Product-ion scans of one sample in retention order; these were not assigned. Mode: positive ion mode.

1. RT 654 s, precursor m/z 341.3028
ABUNDANT at m/z 323.3349, 309.3339, 281.2579, 277.2448, 179.1364, 161.1616, 151.1822, 137.1751, 109.1473.
LESS ABUNDANT at m/z 313.3216, 305.2679, 295.2526, 291.2967, 229.2415, 215.2034, 193.1667, 187.1586, 173.1124, 165.1794, 139.1471, 121.1505, 103.1301.

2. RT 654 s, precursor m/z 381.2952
ABUNDANT at m/z 363.2760, 362.2757, 353.2481, 349.1765, 335.1937, 321.2051, 280.1590, 279.2059, 211.0951, 210.0475, 209.2162, 181.1200, 167.0659.
LESS ABUNDANT at m/z 364.1894, 358.8395, 352.2753, 350.2294, 337.3449, 336.2711, 322.2093, 283.3099, 281.0945.

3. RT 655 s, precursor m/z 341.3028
ABUNDANT at m/z 323.3308, 309.3618, 277.3132, 267.3262, 179.1714, 123.1523, 111.1496.
LESS ABUNDANT at m/z 295.3012, 291.3204, 282.2782, 281.2957, 229.2211, 227.1597, 215.2330, 201.2530, 193.1890, 187.1378, 173.1882, 165.1977, 153.1657, 151.1648, 125.1298.

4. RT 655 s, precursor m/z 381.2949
ABUNDANT at m/z 363.2871, 353.3299, 349.2618, 339.3293, 280.2347, 279.1823, 211.2010, 210.0692, 167.0260.
LESS ABUNDANT at m/z 364.3674, 362.3531, 350.4208, 337.3728, 336.3782, 325.2605, 321.2631, 291.3123, 284.2667, 283.3368, 281.3152, 209.0808, 181.0673.

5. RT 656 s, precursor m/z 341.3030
ABUNDANT at m/z 323.2403, 309.2939, 277.3450, 267.3027, 137.1329, 123.1132, 111.1192, 109.1332.
LESS ABUNDANT at m/z 295.1839, 291.2726, 281.2228, 229.1349, 227.1479, 215.1817, 201.0875, 187.1782, 179.1164, 173.1493, 165.1934, 161.1346, 151.1686, 125.1327.

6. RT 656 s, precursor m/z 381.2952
ABUNDANT at m/z 363.3245, 281.2403, 280.2015, 279.2065, 211.0115, 210.0463, 167.0074.
LESS ABUNDANT at m/z 364.3290, 362.3543, 349.2516, 335.3339, 325.2474, 321.2401, 283.3221, 209.0980, 181.1921, 173.1262, 168.0248, 139.0780.
LOW ABUNDANCE at m/z 290.9706, 284.2565, 121.0935.

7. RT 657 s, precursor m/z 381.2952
ABUNDANT at m/z 363.3472, 280.1598, 279.1813, 211.0361, 210.0298, 167.0384.
LESS ABUNDANT at m/z 362.3589, 353.3331, 349.2181, 336.2591, 335.2573, 321.3022, 281.1910, 209.0298, 168.0262, 138.9494, 120.9227.
LOW ABUNDANCE at m/z 373.2559, 364.3777, 337.2100, 183.0174, 181.0031.

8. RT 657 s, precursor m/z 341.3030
ABUNDANT at m/z 323.3058, 309.3217, 277.2632, 267.3207, 137.1341, 123.1479.
LESS ABUNDANT at m/z 295.2156, 291.2915, 281.2027, 265.3295, 229.2222, 215.1787, 201.1643, 193.1187, 187.1308, 179.1878, 173.1984, 165.1961, 161.1463, 153.1682, 135.1670, 125.1261.

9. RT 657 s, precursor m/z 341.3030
ABUNDANT at m/z 323.3296, 309.3219, 277.3075, 249.2817, 137.1743, 109.1358.
LESS ABUNDANT at m/z 324.2003, 295.2526, 285.9730, 281.3088, 243.1570, 229.2794, 227.1923, 201.1252, 193.2278, 187.1339, 173.1873, 167.1870, 165.1635, 163.1443, 153.1918, 125.1489.

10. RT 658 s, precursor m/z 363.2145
ABUNDANT at m/z 345.3264, 327.3333, 309.2900, 297.2892, 267.3026.
LESS ABUNDANT at m/z 315.3009, 299.2714, 291.2679, 285.2958, 281.2744, 279.2846, 269.2914, 251.2185, 249.2579, 241.2262, 223.2023, 121.1030.
LOW ABUNDANCE at m/z 263.2621, 225.1799.

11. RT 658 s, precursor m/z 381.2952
ABUNDANT at m/z 363.3043, 353.2513, 281.2221, 280.2177, 279.2378, 211.0821, 210.0785, 166.9937.
LESS ABUNDANT at m/z 365.3695, 364.3237, 362.3930, 349.2457, 337.2207, 336.2416, 335.3115, 284.3011, 252.2952, 209.1343, 181.1451, 173.1436, 168.1234, 138.9478.

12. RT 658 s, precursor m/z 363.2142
ABUNDANT at m/z 345.2954, 327.2969, 309.2810, 297.2754, 267.2565.
LESS ABUNDANT at m/z 315.3073, 299.2949, 291.2766, 281.2622, 279.2505, 269.2749, 263.2550, 251.2394, 249.2009, 241.2106, 225.1979, 223.1997, 121.1132.
LOW ABUNDANCE at m/z 285.2431, 147.0983.

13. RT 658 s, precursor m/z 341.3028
ABUNDANT at m/z 309.3328, 285.3282, 267.3085, 123.1156, 109.1289.
LESS ABUNDANT at m/z 323.3529, 295.2665, 291.3315, 277.2526, 249.2652, 215.1874, 151.1511, 137.1076, 125.1574, 111.1487.
LOW ABUNDANCE at m/z 201.1895, 193.1894, 187.1323, 179.1298.

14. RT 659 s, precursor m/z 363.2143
ABUNDANT at m/z 345.2957, 327.2798, 309.2755, 297.2634, 267.2473.
LESS ABUNDANT at m/z 315.2908, 299.2695, 291.2567, 285.2459, 281.2545, 279.2571, 269.2569, 251.2250, 249.2086, 241.1998, 223.1733, 121.1055.
LOW ABUNDANCE at m/z 263.2522, 225.2660, 147.0930.

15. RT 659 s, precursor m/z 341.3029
ABUNDANT at m/z 309.3145, 285.3215, 267.2838, 109.1124.
LESS ABUNDANT at m/z 323.3126, 291.3554, 277.2610, 249.2999, 215.2314, 187.1933, 151.1917, 137.1073, 123.1085, 111.1102.
LOW ABUNDANCE at m/z 295.2195, 179.1804, 173.1816, 165.1669, 125.1223.

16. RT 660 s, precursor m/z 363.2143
ABUNDANT at m/z 345.2941, 327.2759, 309.2639, 297.2478, 267.2427.
LESS ABUNDANT at m/z 315.2845, 299.2831, 291.2450, 281.2640, 279.2399, 269.2464, 251.2025, 249.2403, 241.2238, 225.2313, 223.1687, 121.0832.
LOW ABUNDANCE at m/z 285.2411, 263.1898, 147.1293.

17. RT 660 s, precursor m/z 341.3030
ABUNDANT at m/z 323.3788, 309.3403, 277.2935, 249.3134, 123.1335.
LESS ABUNDANT at m/z 295.2896, 291.3142, 281.2030, 243.2229, 227.2661, 215.2217, 211.1912, 201.1597, 193.1707, 187.1395, 181.2306, 179.2029, 173.1707, 163.1281, 151.1835, 135.1499, 103.1392.

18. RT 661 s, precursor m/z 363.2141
ABUNDANT at m/z 345.2981, 327.2996, 309.2940, 297.3006, 267.2619.
LESS ABUNDANT at m/z 315.3168, 299.2940, 291.2708, 285.2851, 281.2548, 279.2383, 269.2758, 251.2056, 249.2286, 241.2156, 225.1993, 223.1749, 121.1128.
LOW ABUNDANCE at m/z 263.2325, 239.2169.

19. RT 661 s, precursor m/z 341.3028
ABUNDANT at m/z 323.3770, 309.3536.
LESS ABUNDANT at m/z 324.3033, 299.2555, 298.2083, 297.3688, 295.3645, 283.3091, 281.3504, 207.2149, 201.1844, 181.2077, 179.2176, 173.1652, 163.1879, 159.1950, 149.1656, 139.1815.
LOW ABUNDANCE at m/z 185.2206.

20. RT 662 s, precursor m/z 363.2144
ABUNDANT at m/z 345.2856, 327.2796, 309.2736, 297.3173, 267.2460.
LESS ABUNDANT at m/z 315.3710, 299.2939, 291.2700, 285.2800, 281.2448, 279.2543, 269.2649, 251.2275, 249.2126, 241.1982, 121.0873.
LOW ABUNDANCE at m/z 263.1853, 225.2588, 223.1896.

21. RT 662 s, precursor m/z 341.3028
ABUNDANT at m/z 285.3521, 267.3126, 109.1503.
LESS ABUNDANT at m/z 323.3886, 283.2694, 277.3284, 151.1441, 137.1670, 123.1262.
LOW ABUNDANCE at m/z 215.2411, 201.1832, 187.1329, 165.1479.

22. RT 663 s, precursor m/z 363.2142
ABUNDANT at m/z 345.2656, 327.2779, 309.2840, 297.2605, 267.2197.
LESS ABUNDANT at m/z 315.2354, 299.2627, 291.2496, 285.2604, 281.2343, 279.2364, 269.2351, 263.2177, 251.2222, 249.2325, 241.2020, 223.1859, 121.1052.
LOW ABUNDANCE at m/z 225.1356, 209.1578, 147.1079.

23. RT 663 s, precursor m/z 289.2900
ABUNDANT at m/z 106.1340, 88.1139.
LESS ABUNDANT at m/z 107.1275.

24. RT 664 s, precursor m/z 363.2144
ABUNDANT at m/z 345.2908, 327.2738, 309.2780, 297.2858, 267.2562.
LESS ABUNDANT at m/z 315.2920, 299.2905, 291.2758, 285.2815, 281.2421, 279.2948, 269.2413, 263.2639, 251.2329, 249.2316, 241.2140, 223.1850, 121.1043.
LOW ABUNDANCE at m/z 243.2523, 225.2073, 209.2562, 147.1354.

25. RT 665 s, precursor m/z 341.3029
ABUNDANT at m/z 309.3456, 285.3553, 267.3071, 109.1356.
LESS ABUNDANT at m/z 323.3317, 277.2869, 249.3102, 187.0784, 151.1838, 137.1557, 123.1339, 111.1374.
LOW ABUNDANCE at m/z 229.2009, 215.2527, 201.1635.

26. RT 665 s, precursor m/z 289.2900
ABUNDANT at m/z 106.1129, 88.1144.
LESS ABUNDANT at m/z 107.1127.

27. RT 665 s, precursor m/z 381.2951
ABUNDANT at m/z 210.0833, 209.1139.
LESS ABUNDANT at m/z 280.2522, 279.2440, 211.0742, 181.0390, 167.0281, 153.0357, 139.0170.
LOW ABUNDANCE at m/z 363.3696, 281.2523.

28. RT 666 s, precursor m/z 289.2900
ABUNDANT at m/z 107.1367.
LESS ABUNDANT at m/z 103.1347.

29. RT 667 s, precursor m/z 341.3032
ABUNDANT at m/z 309.3443, 285.3575, 267.2527, 109.1404.
LESS ABUNDANT at m/z 323.3433, 277.2861, 249.2758, 187.0674, 151.1602, 137.1232, 123.1059, 111.1375.
LOW ABUNDANCE at m/z 295.1847, 215.1830, 201.2276, 193.1712, 173.0674, 125.1446.

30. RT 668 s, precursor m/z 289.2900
ABUNDANT at m/z 106.1411, 102.1416.
LESS ABUNDANT at m/z 107.1221.

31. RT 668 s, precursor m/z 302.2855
ABUNDANT at m/z 285.2710, 202.1775, 201.1736, 183.1987, 132.1420.
LESS ABUNDANT at m/z 246.2873, 228.2891, 173.1689, 104.1377.
LOW ABUNDANCE at m/z 207.2107, 155.1698, 131.1696.

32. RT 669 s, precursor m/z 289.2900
ABUNDANT at m/z 271.3379, 106.1391, 88.1127.
LESS ABUNDANT at m/z 107.1436.

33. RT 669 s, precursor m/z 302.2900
ABUNDANT at m/z 285.2723, 202.1414, 201.1680, 183.1870, 132.1342.
LESS ABUNDANT at m/z 246.2983, 228.2729, 220.1847, 173.1324, 155.1594, 104.1212.
LOW ABUNDANCE at m/z 150.1502, 131.1537.

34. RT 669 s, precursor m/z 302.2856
ABUNDANT at m/z 285.2141, 202.1169, 201.1330, 132.0989.
LESS ABUNDANT at m/z 246.2485, 228.2193, 183.1342, 173.1108, 131.1230, 104.0880.
LOW ABUNDANCE at m/z 220.1922, 155.1084, 150.1346, 141.1047.

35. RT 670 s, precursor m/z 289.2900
ABUNDANT at m/z 106.1365, 102.1342, 88.1060.
LESS ABUNDANT at m/z 107.1121.
LOW ABUNDANCE at m/z 89.0994.

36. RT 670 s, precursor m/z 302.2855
ABUNDANT at m/z 285.2307, 202.1357, 201.1592, 183.1315, 132.0929, 104.1106.
LESS ABUNDANT at m/z 246.2623, 228.2618, 176.1499, 173.1031, 158.1483, 150.0339, 131.1367, 103.1302.
LOW ABUNDANCE at m/z 220.1823, 155.2050, 115.0908.

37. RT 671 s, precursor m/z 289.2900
ABUNDANT at m/z 107.1464.
LESS ABUNDANT at m/z 272.3108, 215.2176, 202.2382, 119.1574.
LOW ABUNDANCE at m/z 201.1370.

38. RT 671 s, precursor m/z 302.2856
ABUNDANT at m/z 285.2838, 202.1662, 201.1705, 132.1315, 131.1402, 104.1085.
LESS ABUNDANT at m/z 246.2831, 228.2609, 183.1750, 176.1649, 173.1428, 158.1833, 150.1225, 103.1134.
LOW ABUNDANCE at m/z 155.1929, 141.1863.

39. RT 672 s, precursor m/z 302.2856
ABUNDANT at m/z 285.2748, 202.1522, 201.1766, 132.1434, 131.1266, 104.1171.
LESS ABUNDANT at m/z 246.2746, 228.2254, 183.1410, 176.1516, 173.1522, 158.1701, 150.1416.
LOW ABUNDANCE at m/z 220.2058, 155.1332, 90.0820.

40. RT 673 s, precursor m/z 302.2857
ABUNDANT at m/z 202.1316, 201.1372, 183.1335, 132.0915, 131.1131, 104.0739.
LESS ABUNDANT at m/z 285.2239, 246.2747, 228.2048, 176.1324, 173.0977, 158.1469, 150.0732, 103.0819.
LOW ABUNDANCE at m/z 220.1602, 155.0868.

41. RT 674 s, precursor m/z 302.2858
ABUNDANT at m/z 202.1336, 201.1175, 183.1301, 132.0835, 131.0966, 104.0625.
LESS ABUNDANT at m/z 285.2552, 246.2558, 228.2188, 220.2126, 176.1350, 173.1264, 158.1166, 155.1172, 150.0835, 103.1115.
LOW ABUNDANCE at m/z 159.1341.

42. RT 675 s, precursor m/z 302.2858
ABUNDANT at m/z 202.1471, 201.1431, 183.1499, 132.1071, 131.1066, 104.0943.
LESS ABUNDANT at m/z 285.2593, 284.3102, 246.2593, 228.2319, 176.1377, 173.1496, 158.1526, 150.1123, 103.1201.
LOW ABUNDANCE at m/z 220.1863, 155.0868, 141.1878.

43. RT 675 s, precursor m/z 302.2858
ABUNDANT at m/z 202.1254, 201.1505, 183.1247, 132.0891, 131.1025, 104.1063.
LESS ABUNDANT at m/z 285.2324, 246.2686, 228.2194, 220.1545, 176.1436, 173.1358, 158.1196, 150.0821, 103.0929.
LOW ABUNDANCE at m/z 155.1080.

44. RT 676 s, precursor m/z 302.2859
ABUNDANT at m/z 202.1492, 201.1598, 183.1391, 132.1156, 131.1184, 104.0704.
LESS ABUNDANT at m/z 285.2958, 246.2670, 176.1592, 173.1578, 158.1189, 155.1262, 150.0873, 103.0807.
LOW ABUNDANCE at m/z 115.1141.

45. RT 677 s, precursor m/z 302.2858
ABUNDANT at m/z 202.1482, 201.1675, 183.1535, 132.1185, 131.1235, 104.0986.
LESS ABUNDANT at m/z 285.2707, 228.2252, 220.2113, 176.1579, 173.1537, 158.1642, 150.1151, 103.0956.
LOW ABUNDANCE at m/z 155.1401.

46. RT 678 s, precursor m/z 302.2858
ABUNDANT at m/z 202.1484, 201.1705, 132.0977, 131.1120, 104.1061.
LESS ABUNDANT at m/z 285.2949, 284.3572, 246.2773, 228.2501, 183.1789, 176.1738, 173.1185, 158.1620, 150.1330.
LOW ABUNDANCE at m/z 258.2803.

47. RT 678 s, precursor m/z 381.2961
ABUNDANT at m/z 363.3195, 362.4139, 349.2795, 336.3865, 335.3066, 321.3835, 210.1130.
LESS ABUNDANT at m/z 364.4134, 352.4378, 351.3572, 348.3306, 345.3442, 337.3582, 325.2540, 319.2913, 307.3508, 295.3579, 291.2102, 283.3321, 281.3345, 280.2091, 211.1515.

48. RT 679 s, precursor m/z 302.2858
ABUNDANT at m/z 202.1557, 201.1512, 132.1043, 131.1241, 104.1096.
LESS ABUNDANT at m/z 285.3131, 284.3530, 246.2848, 228.2182, 183.1675, 176.1470, 173.1697, 158.1499, 150.0883, 103.1063.
LOW ABUNDANCE at m/z 155.1380.

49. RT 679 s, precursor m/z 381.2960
ABUNDANT at m/z 363.3692, 362.4126, 349.3058, 337.3274, 335.3772, 325.3667, 321.3687, 210.0421.
LESS ABUNDANT at m/z 372.4481, 353.3400, 352.3544, 350.3628, 345.3952, 319.3622, 317.3012, 307.2165, 293.3202, 291.2303, 283.3344, 280.1980, 279.3027, 211.1381.

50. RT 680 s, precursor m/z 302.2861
ABUNDANT at m/z 202.1085, 201.1234, 132.0931, 131.0915, 104.0567.
LESS ABUNDANT at m/z 285.2581, 284.3368, 246.2603, 228.2351, 183.2325, 176.1435, 173.1822, 158.1316, 150.0701, 103.0816.
LOW ABUNDANCE at m/z 214.2533, 155.1942.

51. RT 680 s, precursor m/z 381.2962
ABUNDANT at m/z 363.3478, 349.2083, 336.2979, 335.2703, 325.2332, 321.2823, 210.0247.
LESS ABUNDANT at m/z 364.3340, 362.3422, 353.2523, 351.3037, 348.3154, 345.3193, 338.2479, 337.2190, 319.2879, 307.2151, 293.3016, 291.1519, 280.2706, 279.2318, 239.2177.

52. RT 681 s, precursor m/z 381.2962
ABUNDANT at m/z 364.3358, 363.3135, 362.3972, 349.2464, 335.3213, 325.1652, 321.2492, 210.0754.
LESS ABUNDANT at m/z 353.2210, 352.3935, 351.2865, 345.4151, 339.3953, 337.3422, 326.1817, 324.3291, 319.2821, 295.2322, 291.1830, 269.2833, 237.2987, 211.1136.

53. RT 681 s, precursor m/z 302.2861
ABUNDANT at m/z 202.1716, 201.1694, 132.1203, 131.1431, 104.1105.
LESS ABUNDANT at m/z 285.2745, 258.2379, 246.3033, 228.2746, 214.1944, 183.1669, 176.1493, 173.1508, 158.1672, 150.1092, 103.1127.
LOW ABUNDANCE at m/z 220.1814.

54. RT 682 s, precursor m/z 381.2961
ABUNDANT at m/z 363.2914, 362.4294, 349.2808, 337.2840, 336.3310, 335.2857, 325.3406, 210.0762.
LESS ABUNDANT at m/z 364.3949, 353.3678, 352.3029, 351.1953, 348.3272, 345.3046, 338.2415, 324.6827, 319.2266, 295.2687, 291.3148, 280.1180, 263.3287, 251.1646.

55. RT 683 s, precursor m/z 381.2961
ABUNDANT at m/z 363.3217, 349.2511, 337.3171, 336.3289, 335.3087, 325.3370, 321.2912, 210.1681.
LESS ABUNDANT at m/z 364.3327, 352.4119, 345.3253, 339.3595, 319.3467, 317.3841, 307.3238, 295.2978, 291.2069, 283.2109, 280.2858, 269.2631, 209.1492, 167.0756.

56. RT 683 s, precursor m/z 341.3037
ABUNDANT at m/z 323.3608, 309.3569, 295.1355, 277.3187, 215.2140, 201.1187, 187.0902, 173.0991, 165.2114, 137.1613.
LESS ABUNDANT at m/z 336.3554, 299.3728, 297.2498, 291.3241, 286.0693, 281.3163, 243.2320, 229.1438, 227.2075, 179.1653, 149.1741, 125.1464.

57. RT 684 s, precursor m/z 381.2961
ABUNDANT at m/z 364.3598, 363.2926, 352.3922, 349.2607, 337.2061, 336.3209, 335.3429, 325.0073, 321.1716, 210.0894.
LESS ABUNDANT at m/z 371.4207, 353.3012, 348.3574, 345.3202, 338.3025, 319.2401, 295.2082, 291.1870, 280.3176, 279.2530, 235.1176, 130.1715.

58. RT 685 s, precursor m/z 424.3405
ABUNDANT at m/z 365.3824, 283.2677, 263.3253, 255.2629, 245.3023, 189.1838, 179.1638, 175.1513, 165.1787, 161.1579, 147.1524.
LESS ABUNDANT at m/z 406.3683, 309.2813, 295.2673, 281.2722, 269.2372, 241.2131, 193.1695, 163.2053, 157.0638, 149.1583, 133.1606.

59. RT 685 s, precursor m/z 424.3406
ABUNDANT at m/z 365.3466, 263.2890, 255.2974, 245.2416, 189.1852, 179.1523, 175.1547, 165.1420, 163.1408, 161.1430, 147.1155.
LESS ABUNDANT at m/z 406.3470, 309.3215, 295.2209, 283.2626, 281.2296, 269.2470, 193.1119, 167.1782, 157.1455, 149.1662, 133.1066.

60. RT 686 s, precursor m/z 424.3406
ABUNDANT at m/z 365.3469, 269.2031, 263.2936, 255.2268, 245.3032, 189.1408, 179.1313, 175.1346, 165.2044, 161.1543, 157.0783, 147.1143.
LESS ABUNDANT at m/z 406.3971, 309.2740, 283.2750, 281.2591, 241.2211, 207.1580, 193.1259, 163.1627, 149.1565, 133.0953.

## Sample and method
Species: Homo sapiens
Acquired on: LTQ Orbitrap Velos (Thermo Scientific)
Material: maternal plasma
Dataset: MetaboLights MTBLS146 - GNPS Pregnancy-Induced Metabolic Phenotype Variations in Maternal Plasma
